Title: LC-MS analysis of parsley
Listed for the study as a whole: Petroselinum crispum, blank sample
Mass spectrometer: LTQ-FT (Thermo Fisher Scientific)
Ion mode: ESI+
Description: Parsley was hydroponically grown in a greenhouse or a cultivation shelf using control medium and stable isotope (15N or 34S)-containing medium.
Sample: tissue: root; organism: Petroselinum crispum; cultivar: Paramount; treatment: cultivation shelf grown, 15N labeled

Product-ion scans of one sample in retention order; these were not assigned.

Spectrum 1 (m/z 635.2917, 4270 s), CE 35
197.110 10
205.058 8
207.072 5
233.155 6
247.130 7
271.164 6
277.032 4
289.226 5
295.199 4
297.191 76
300.751 5
301.359 6
309.060 19
323.083 4
351.311 9
357.296 54
375.258 8
383.323 97
385.159 19
401.248 24
430.759 5
441.233 4
487.273 100
488.372 4
505.216 32
559.387 27
617.454 17
626.170 5

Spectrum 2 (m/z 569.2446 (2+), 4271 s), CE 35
259.042 4
309.133 3
311.174 11
327.045 4
355.112 5
397.538 11
403.282 5
431.190 6
439.198 4
443.286 4
492.480 6
493.319 6
495.211 18
495.982 7
504.122 12
504.854 7
522.409 13
531.507 22
547.125 8
551.263 18
560.360 100
707.378 7
809.440 3
810.465 3
826.922 8
827.580 22
828.459 9
913.414 3

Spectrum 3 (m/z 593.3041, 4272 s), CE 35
177.155 9
183.023 11
189.083 4
191.086 17
201.065 4
203.159 5
205.092 8
209.070 4
217.077 5
218.988 21
221.063 6
223.124 19
251.042 16
259.068 17
271.191 47
285.326 7
311.019 6
331.254 7
341.164 53
373.239 99
375.404 5
389.169 16
401.114 8
445.406 5
462.328 8
463.230 100
525.384 6
575.320 22

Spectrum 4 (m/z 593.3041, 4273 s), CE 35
177.155 9
183.101 10
191.056 20
192.153 6
203.200 9
205.128 6
218.994 26
221.021 5
223.123 17
224.037 6
251.100 21
259.160 11
260.119 7
271.062 45
272.092 15
311.078 7
341.227 41
342.316 31
373.232 82
374.269 60
375.380 7
389.259 13
390.271 5
463.194 100
464.209 74
537.376 7
575.382 14
576.455 15

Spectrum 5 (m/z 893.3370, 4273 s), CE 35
308.941 23
471.090 44
627.176 60
647.008 60
738.475 51
753.543 35
762.541 52
869.483 100

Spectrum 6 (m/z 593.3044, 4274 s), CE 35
168.967 4
177.113 8
183.005 10
189.026 5
191.049 16
203.081 7
205.081 8
217.182 4
219.136 21
221.121 7
223.143 20
251.051 15
253.172 6
259.133 17
271.124 54
310.957 6
331.255 5
341.163 54
373.225 100
375.302 7
389.234 15
401.079 10
445.291 4
462.528 14
463.238 93
525.336 9
574.670 5
575.346 20

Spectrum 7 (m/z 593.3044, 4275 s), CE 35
168.899 5
177.050 6
183.051 9
191.087 16
203.140 5
219.090 22
223.087 13
224.160 7
245.031 4
251.044 18
252.048 5
253.141 7
259.055 13
260.101 7
271.082 39
272.172 13
285.146 4
341.270 36
342.379 19
373.207 65
374.309 39
389.210 12
390.325 5
463.237 100
464.225 49
526.311 4
575.374 11
576.434 12

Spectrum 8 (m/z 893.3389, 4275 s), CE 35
385.268 17
391.116 17
406.360 25
517.291 39
531.353 30
575.765 17
581.404 30
587.927 15
625.305 46
674.247 19
675.658 37
711.484 32
713.213 38
761.791 15
795.143 21
860.396 29
874.449 21
875.139 100
876.179 25

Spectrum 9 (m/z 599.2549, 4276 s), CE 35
277.065 2
349.166 3
350.245 2
492.268 4
523.328 7
524.437 7
567.336 52
568.417 100
582.464 4

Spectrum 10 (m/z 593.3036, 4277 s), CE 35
177.102 8
183.124 10
191.107 16
205.150 6
206.856 6
219.089 25
220.149 6
221.112 7
223.138 15
224.110 7
251.070 18
259.021 11
271.032 47
272.139 16
311.221 6
340.654 9
341.293 36
342.307 22
373.210 78
374.320 52
389.141 13
390.164 6
401.210 5
463.245 100
464.284 63
525.324 7
575.363 12
576.400 17

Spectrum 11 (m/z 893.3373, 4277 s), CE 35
298.317 56
327.124 41
547.343 41
650.685 60
703.298 33
744.477 34
745.573 37
763.695 100
769.454 48
795.630 33
841.048 41
842.131 26
857.891 37
874.534 37

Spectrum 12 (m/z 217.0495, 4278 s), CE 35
173.097 13
189.100 4
202.034 100
203.023 4

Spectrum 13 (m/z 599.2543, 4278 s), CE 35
492.264 4
523.193 6
524.381 7
567.315 39
568.377 100

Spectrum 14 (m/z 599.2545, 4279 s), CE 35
491.274 3
523.288 6
567.295 100
581.339 2

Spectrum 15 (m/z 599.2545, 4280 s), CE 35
491.435 2
492.342 3
523.224 7
524.342 6
567.328 48
568.374 100
582.361 3

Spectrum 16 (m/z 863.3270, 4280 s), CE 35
268.299 9
307.272 14
323.344 8
335.359 11
369.089 23
395.328 10
461.183 12
495.193 15
519.170 9
568.199 11
633.559 14
647.215 8
668.573 20
675.272 6
729.384 8
730.709 20
745.390 10
797.730 11
811.427 14
827.086 8
839.325 18
844.880 100
845.539 30
846.973 35
848.517 9

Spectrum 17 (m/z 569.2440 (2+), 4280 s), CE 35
259.082 5
310.984 16
355.030 8
389.225 9
397.522 13
403.335 5
421.341 8
431.217 8
439.165 12
465.396 5
485.700 6
491.903 14
493.209 16
494.677 7
495.441 30
504.377 32
522.205 7
531.273 17
531.999 7
538.590 8
547.717 5
551.258 36
560.232 100
560.851 34
707.509 7
809.759 9
827.448 34
828.631 10

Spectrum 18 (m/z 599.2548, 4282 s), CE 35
491.241 4
523.273 6
567.288 100

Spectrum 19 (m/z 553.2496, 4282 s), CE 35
405.251 100
406.300 21
423.116 15
424.159 2
477.246 9
478.325 2
535.284 4

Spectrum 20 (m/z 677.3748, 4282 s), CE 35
230.884 24
419.489 24
423.235 20
458.907 42
491.263 23
492.900 14
497.302 22
505.544 26
539.071 22
579.091 16
594.281 38
596.729 23
600.150 23
604.227 83
610.719 31
612.907 29
615.392 29
617.279 58
624.310 31
641.226 48
645.254 22
646.480 29
658.947 98
659.623 100
660.779 27
675.619 42

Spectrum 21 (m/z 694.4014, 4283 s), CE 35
261.212 10
271.157 11
335.368 12
353.422 11
357.088 5
376.341 7
441.256 10
452.432 10
497.260 4
498.176 10
515.001 9
515.751 8
520.288 8
541.246 25
548.146 11
563.440 9
564.449 25
570.755 24
594.483 23
621.976 8
632.256 7
651.489 7
653.085 10
659.195 12
676.513 100

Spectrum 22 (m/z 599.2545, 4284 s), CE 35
406.398 2
491.293 5
523.328 5
567.306 100

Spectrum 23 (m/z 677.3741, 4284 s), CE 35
231.167 14
235.975 24
303.111 21
331.173 20
349.173 13
353.066 19
411.208 13
437.347 19
457.212 18
459.860 22
469.370 19
501.674 15
515.705 70
539.026 17
561.689 20
568.943 52
599.272 23
600.751 13
601.880 17
603.086 31
616.645 22
627.614 39
639.389 19
645.425 16
649.340 18
654.836 15
658.851 100
659.595 28

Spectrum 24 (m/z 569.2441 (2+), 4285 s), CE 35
181.060 7
311.156 20
355.213 9
389.295 19
397.432 17
403.265 8
421.302 19
431.117 12
438.167 19
439.305 17
475.287 7
492.227 24
493.381 27
494.696 14
495.425 27
504.142 21
522.053 10
524.383 26
525.384 20
530.671 10
531.368 20
538.115 10
550.346 19
551.402 50
560.178 100
707.440 18
751.257 10
827.536 49

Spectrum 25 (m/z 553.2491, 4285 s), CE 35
405.263 100
406.248 24
423.071 15
424.208 3
477.265 8
478.303 2
535.308 3

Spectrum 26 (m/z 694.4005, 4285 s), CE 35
231.008 38
312.269 29
347.174 45
353.123 100
400.190 32
429.178 32
477.269 29
497.288 63
514.418 32
526.393 29
531.813 35
546.015 34
550.163 29
556.404 25
576.867 29
585.171 56
585.863 88
589.358 51
597.114 42
608.190 27
620.322 30
628.861 35
645.336 44
657.846 54
659.195 53
662.289 42
676.428 72
677.031 54

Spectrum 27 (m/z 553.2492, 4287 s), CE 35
405.289 100
422.379 2
423.252 10
477.256 10
535.348 4

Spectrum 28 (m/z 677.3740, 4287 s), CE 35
282.249 23
334.390 16
339.105 19
359.283 22
416.118 34
431.351 18
479.572 30
497.595 18
511.388 24
529.227 19
538.711 13
541.267 14
550.895 19
575.538 17
586.148 33
597.412 21
631.092 74
632.196 14
633.320 16
635.254 19
640.614 14
641.267 13
648.317 16
658.638 14
659.482 100
661.009 33
667.893 16
668.659 19

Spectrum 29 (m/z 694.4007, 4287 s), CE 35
201.939 29
326.903 12
335.303 23
353.245 71
376.278 25
441.301 20
479.498 18
497.283 100
514.862 28
527.392 52
531.714 13
563.063 19
582.369 20
585.624 53
600.591 18
620.264 18
631.034 21
647.444 14
659.057 23
675.261 23
676.022 96
676.700 85
685.629 66

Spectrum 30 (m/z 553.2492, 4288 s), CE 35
405.280 100
406.338 24
423.085 15
424.148 3
477.300 8
478.288 2
535.326 3

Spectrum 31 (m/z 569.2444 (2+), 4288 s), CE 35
181.096 8
311.011 11
333.244 6
362.185 8
389.369 12
397.489 17
419.895 8
421.270 11
437.219 6
438.331 20
439.341 16
492.146 30
493.338 26
495.211 15
504.241 29
522.292 8
523.230 13
524.275 50
525.388 26
530.674 6
531.487 17
550.386 22
551.339 53
560.153 100
707.396 9
809.310 15
826.516 8
827.538 26

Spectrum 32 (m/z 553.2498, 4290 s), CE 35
181.094 2
405.286 100
423.118 11
476.825 3
477.438 7
535.353 3

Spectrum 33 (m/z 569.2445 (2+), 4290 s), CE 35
180.989 14
311.179 23
369.339 15
389.373 14
397.530 23
420.531 19
421.302 32
438.233 30
439.300 22
447.219 14
492.115 37
493.318 35
494.602 18
495.367 42
504.171 32
521.504 14
522.331 27
523.738 28
524.355 51
525.307 43
531.187 42
547.171 14
550.295 23
551.388 82
559.691 63
560.426 100
707.359 21
827.281 64

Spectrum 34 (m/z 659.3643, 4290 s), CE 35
265.304 14
297.192 11
303.130 14
323.219 8
333.092 16
335.298 79
341.332 8
345.427 8
351.420 29
363.105 7
369.241 29
377.300 9
387.248 13
405.483 8
413.116 8
419.340 22
425.162 14
443.404 100
461.344 42
479.325 62
497.466 28
511.343 46
529.206 12
561.122 7
622.698 7
627.586 9
639.947 7
641.337 72

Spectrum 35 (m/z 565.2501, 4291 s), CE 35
271.086 32
287.117 5
331.223 2
385.337 3
416.838 31
417.442 100
433.141 12
434.460 9
435.204 58
489.308 16
547.043 8

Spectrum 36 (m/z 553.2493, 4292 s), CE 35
405.153 100
423.158 9
477.225 8
535.406 3

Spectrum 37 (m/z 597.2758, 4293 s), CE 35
405.375 100
423.173 4
521.138 5
579.411 2

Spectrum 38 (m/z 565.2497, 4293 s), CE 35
271.169 17
287.154 4
417.309 100
433.143 8
434.250 7
435.173 49
489.308 14
547.212 5

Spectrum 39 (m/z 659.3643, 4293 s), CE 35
207.146 7
231.024 6
235.258 8
273.078 12
281.291 6
303.375 18
315.305 8
335.305 36
369.453 29
416.241 6
419.331 5
425.454 18
443.400 62
461.319 24
479.364 58
511.450 30
529.490 26
538.583 5
547.622 5
550.296 8
562.285 4
571.137 6
583.406 5
589.354 6
593.697 6
618.163 12
629.693 5
641.274 100

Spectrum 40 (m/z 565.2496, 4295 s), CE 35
271.114 12
287.202 4
416.384 11
417.286 100
418.202 2
433.054 6
434.751 18
435.362 38
489.257 13
547.182 3

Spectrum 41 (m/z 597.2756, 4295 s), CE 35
405.217 100
423.158 4
521.286 7

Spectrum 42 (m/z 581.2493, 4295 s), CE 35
235.194 4
281.175 9
299.148 6
301.164 18
323.114 4
347.228 7
349.070 7
357.303 5
365.269 5
367.153 8
369.200 13
387.138 27
388.311 6
393.307 8
395.181 4
405.323 5
406.332 10
411.263 17
413.191 18
415.311 5
429.239 13
433.237 56
451.267 22
517.329 4
521.216 17
535.432 15
545.261 10
563.221 100

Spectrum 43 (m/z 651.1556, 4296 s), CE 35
271.055 100
373.072 5
409.268 3
433.248 4
475.166 4
503.336 3
519.217 58
521.306 3
565.091 6

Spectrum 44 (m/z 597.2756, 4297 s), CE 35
405.253 100
423.140 4
521.165 6

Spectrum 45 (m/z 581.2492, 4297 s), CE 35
281.110 17
283.157 8
301.198 17
341.246 6
349.219 9
357.260 7
365.233 8
367.086 15
369.208 13
375.194 7
385.201 8
387.207 41
393.269 12
395.061 12
405.254 8
406.268 10
411.300 18
413.185 20
415.256 7
429.309 20
433.216 87
451.327 29
517.251 11
521.350 22
535.346 23
545.406 12
562.681 20
563.337 100

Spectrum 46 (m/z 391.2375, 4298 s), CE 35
131.009 5
143.009 3
149.032 11
161.058 13
167.015 2
177.194 5
197.016 41
215.179 11
217.090 4
227.040 14
243.212 6
261.308 22
279.231 4
307.270 3
325.256 17
327.339 5
341.344 6
342.366 4
345.362 9
347.280 2
355.292 9
363.380 19
373.328 100

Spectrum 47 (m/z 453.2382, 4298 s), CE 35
255.095 7
274.251 5
275.242 8
277.187 6
283.202 6
285.192 18
344.662 12
351.271 9
353.216 6
354.079 8
354.775 15
355.379 6
363.274 8
371.960 6
381.188 5
393.126 27
399.435 5
407.294 6
408.309 6
409.019 5
410.763 7
411.983 9
416.839 6
421.325 7
424.096 8
435.111 100
435.773 33
438.433 5

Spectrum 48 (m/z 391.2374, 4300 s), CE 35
130.978 6
148.928 5
160.968 14
177.206 5
196.994 45
213.064 2
215.135 14
217.199 3
227.080 16
233.198 2
243.175 5
261.217 22
279.173 3
307.323 4
325.198 21
327.365 3
341.352 4
345.358 10
355.361 8
363.395 18
373.217 100

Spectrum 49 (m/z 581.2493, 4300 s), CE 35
281.112 16
283.178 6
301.215 20
341.221 7
357.257 6
365.202 10
367.172 8
369.237 16
383.237 7
385.162 6
387.315 34
388.405 6
391.210 6
393.143 10
405.231 6
406.395 12
411.284 22
413.181 22
415.224 6
429.314 15
433.248 86
451.234 33
517.297 8
521.326 15
535.457 21
545.250 11
562.582 18
563.308 100

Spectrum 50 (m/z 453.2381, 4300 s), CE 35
147.074 4
159.198 7
189.180 7
232.038 5
270.956 4
273.298 5
274.128 4
275.272 8
285.354 8
295.193 10
309.110 6
319.167 7
320.344 4
347.700 8
354.114 4
360.278 5
365.445 5
367.250 5
383.419 6
388.305 7
399.319 5
403.498 7
407.261 20
409.364 7
417.115 12
421.467 4
434.332 7
435.403 100

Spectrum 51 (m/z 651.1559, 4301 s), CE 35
271.080 100
433.115 5
475.205 5
501.090 3
519.256 70
520.335 5
565.168 9
632.391 2
633.167 5
